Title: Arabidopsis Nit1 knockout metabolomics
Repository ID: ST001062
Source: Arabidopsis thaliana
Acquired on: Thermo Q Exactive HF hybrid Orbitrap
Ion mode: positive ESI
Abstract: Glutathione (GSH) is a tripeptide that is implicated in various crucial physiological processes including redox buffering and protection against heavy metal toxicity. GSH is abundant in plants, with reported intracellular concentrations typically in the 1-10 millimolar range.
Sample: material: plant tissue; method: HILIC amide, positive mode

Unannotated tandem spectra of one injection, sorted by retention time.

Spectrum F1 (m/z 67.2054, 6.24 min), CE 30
61.1620(10000)

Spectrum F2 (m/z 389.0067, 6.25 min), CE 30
194.1540(10000) 217.2598(3660) 196.0643(1425) 160.9914(807) 190.1479(782)

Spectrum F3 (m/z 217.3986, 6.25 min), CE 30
143.9996(10000) 142.9962(5845) 161.0261(5029) 160.0231(3982) 96.0527(2159) 95.0495(1926)
106.0483(758) 136.8411(515) 193.1856(507) 92.9072(485)

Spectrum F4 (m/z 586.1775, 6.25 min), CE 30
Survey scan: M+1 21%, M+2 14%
196.0641(10000) 391.1210(669)

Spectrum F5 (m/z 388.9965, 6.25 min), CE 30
194.1536(10000) 196.0639(1677) 285.7210(1070) 363.1289(920) 145.8151(867)

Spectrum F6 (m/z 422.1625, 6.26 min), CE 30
196.0641(10000) 227.1066(997)

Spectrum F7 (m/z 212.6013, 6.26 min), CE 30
196.0636(10000) 70.5764(837) 71.1972(831) 70.0559(822) 66.8492(811) 159.3591(787)
155.7371(782)

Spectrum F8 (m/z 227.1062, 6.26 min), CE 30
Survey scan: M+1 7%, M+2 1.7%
196.0641(10000)

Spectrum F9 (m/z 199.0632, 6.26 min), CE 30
199.0633(10000) 101.0792(646) 115.0950(308) 100.0758(162) 155.0370(88) 71.0684(51)

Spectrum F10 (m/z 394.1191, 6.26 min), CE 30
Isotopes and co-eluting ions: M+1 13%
197.0672(10000) 196.0641(9468) 198.0591(8643) 199.0628(7632)

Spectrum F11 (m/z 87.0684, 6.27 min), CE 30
67.9829(10000) 71.1198(9072) 63.7538(8892) 76.0206(8872)

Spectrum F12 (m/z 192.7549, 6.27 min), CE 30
57.5616(10000) 54.0889(9774) 56.0827(9695) 148.5956(8925) 174.9956(8650)

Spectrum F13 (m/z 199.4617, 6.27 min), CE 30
101.0792(10000) 115.0951(5368) 100.0758(3368) 155.0364(1298) 71.0683(907) 110.0067(812)

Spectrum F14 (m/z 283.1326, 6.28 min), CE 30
88.0758(10000) 196.0641(4585) 283.1328(349)

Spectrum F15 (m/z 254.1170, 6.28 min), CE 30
59.0607(10000)

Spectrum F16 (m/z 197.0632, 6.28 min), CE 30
197.0669(10000) 101.0792(532) 115.0950(271) 100.0758(210) 153.0415(80) 108.0113(52)

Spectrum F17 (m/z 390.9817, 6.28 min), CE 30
196.0641(10000)

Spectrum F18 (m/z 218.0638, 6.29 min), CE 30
114.0915(10000)

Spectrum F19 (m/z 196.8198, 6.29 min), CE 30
101.0792(10000) 115.0950(4499) 100.0758(4363) 153.0412(2268)

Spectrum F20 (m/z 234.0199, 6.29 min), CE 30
234.0200(10000)

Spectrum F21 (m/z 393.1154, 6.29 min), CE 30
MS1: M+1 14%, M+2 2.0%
196.0641(10000) 198.0591(7583) 197.0673(1089)

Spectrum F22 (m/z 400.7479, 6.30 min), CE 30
244.7244(10000) 75.9701(8267) 124.0047(7871) 307.9844(7559) 50.0061(6953) 70.9925(6738)

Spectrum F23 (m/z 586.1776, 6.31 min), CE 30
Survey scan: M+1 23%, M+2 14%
196.0640(10000) 391.1211(434)

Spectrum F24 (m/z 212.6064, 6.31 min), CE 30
196.0641(10000) 167.4401(977) 103.8820(959) 82.7209(951) 92.5275(857) 50.1609(801)
103.8723(779)

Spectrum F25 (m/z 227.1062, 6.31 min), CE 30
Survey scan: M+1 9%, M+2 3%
196.0640(10000)

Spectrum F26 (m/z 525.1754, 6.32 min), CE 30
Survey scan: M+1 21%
168.0657(10000) 150.0551(8037) 330.1185(956)

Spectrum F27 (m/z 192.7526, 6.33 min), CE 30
147.1025(10000) 99.0998(2690) 161.0595(2476)

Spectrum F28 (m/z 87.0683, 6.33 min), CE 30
70.0653(10000) 69.0698(1775) 55.2513(1740) 52.4638(1660) 65.4040(1655)

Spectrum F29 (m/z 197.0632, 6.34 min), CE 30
197.0668(10000) 101.0792(470) 115.0949(250) 100.0759(191) 153.0410(93)

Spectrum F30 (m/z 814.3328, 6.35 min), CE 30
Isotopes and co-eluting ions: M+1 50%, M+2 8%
452.2181(10000) 311.1390(5894) 601.2657(4399) 339.1341(3306) 337.1183(2737) 575.2865(2400)
460.1867(2349) 164.0706(2157) 313.1544(2031) 287.1392(1671) 478.1974(1556) 312.1469(1475)
619.2762(1345) 297.1235(1108) 338.1264(1098) 140.0707(1036) 148.0757(854) 166.0863(673)
496.2076(562) 357.1443(475) 271.1442(422) 434.2076(382) 289.1551(362) 480.2140(347)
176.0708(314) 146.0600(312)

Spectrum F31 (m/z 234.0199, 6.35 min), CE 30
234.0200(10000) 113.0598(74)

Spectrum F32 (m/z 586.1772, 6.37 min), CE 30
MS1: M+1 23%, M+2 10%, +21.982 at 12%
196.0640(10000) 391.1205(513)

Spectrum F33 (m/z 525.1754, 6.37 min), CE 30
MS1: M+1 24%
168.0656(10000) 150.0551(7207) 330.1180(739)

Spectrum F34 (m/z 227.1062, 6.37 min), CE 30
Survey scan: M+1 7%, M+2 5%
196.0640(10000)

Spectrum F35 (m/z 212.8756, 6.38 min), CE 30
196.0640(10000) 70.0654(781) 198.0499(427) 206.9629(393) 197.8763(375) 55.9592(374)
155.1457(345)

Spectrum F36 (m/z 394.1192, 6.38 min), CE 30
197.0670(10000) 196.0640(9556) 198.0590(8281) 199.0627(7446) 112.0757(727) 140.0707(485)

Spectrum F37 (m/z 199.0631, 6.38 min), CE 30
199.0630(10000) 101.0792(645) 115.0951(293) 100.0758(192) 155.0369(96)

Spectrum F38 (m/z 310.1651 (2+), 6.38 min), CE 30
251.0914(10000) 310.1649(8662) 332.1254(3923) 59.0732(1202) 126.0676(1181) 114.5653(1176)
252.0948(801) 144.1020(700) 58.0654(565) 92.5520(481) 229.1310(470) 333.1288(458)
207.0654(360) 185.1413(335) 170.0575(313)

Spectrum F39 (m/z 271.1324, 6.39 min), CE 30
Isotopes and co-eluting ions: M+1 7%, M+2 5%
196.0640(10000) 76.0758(9258) 58.0655(2205)

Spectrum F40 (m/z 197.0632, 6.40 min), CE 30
197.0668(10000) 101.0792(498) 115.0949(205) 100.0758(174) 153.0413(104)
